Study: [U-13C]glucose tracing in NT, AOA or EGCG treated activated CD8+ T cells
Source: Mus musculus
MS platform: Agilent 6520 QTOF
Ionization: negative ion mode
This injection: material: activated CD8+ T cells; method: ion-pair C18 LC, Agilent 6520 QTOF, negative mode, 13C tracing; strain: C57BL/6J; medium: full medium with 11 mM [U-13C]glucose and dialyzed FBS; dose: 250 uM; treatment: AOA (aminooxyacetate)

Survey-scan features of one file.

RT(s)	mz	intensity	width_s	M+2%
95	353.004	1.8e3	8	-
95	349.002	1.7e3	9	-
95	461.006	1.2e3	2	-
95	387.013	3.0e3	9	-
95	260.997	1.7e3	5	-
95	427.008	1.5e3	3	-
95	479.012	1.3e3	11	-
96	283.006	1.9e3	15	-
96	457.007	1.8e3	11	-
96	234.995	1.6e3	3	-
96	347.007	1.5e3	5	-
96	173.118	1.2e3	1	-
96	377.000	4.2e3	3	63
96	323.007	3.4e3	10	-
96	469.014	2.0e3	14	-
96	230.997	1.9e3	10	-
96	180.989	1.7e3	7	-
96	501.012	1.6e3	11	-
96	431.008	1.7e3	10	-
96	475.007	1.5e3	9	-
96	463.006	1.3e3	1	-
96	549.014	1.1e3	14	-
96	221.081	2.4e3	1	-
96	267.000	1.5e3	9	-
96	289.005	2.2e3	10	-
97	271.135	3.0e3	2	-
97	144.993	2.9e3	8	-
97	369.009	1.9e3	2	-
97	255.014	1.8e3	4	-
97	421.156	3.0e3	1	32
97	431.183	2.1e3	1	-
97	271.226	1.9e3	1	-
97	310.998	1.5e3	2	-
97	115.039	3.4e3	1	-
97	213.000	2.1e3	6	-
97	239.001	1.7e3	9	-
97	193.085	1.6e3	2	-
97	489.007	1.6e3	13	-
97	253.001	1.5e3	5	-
97	221.000	1.4e3	10	-
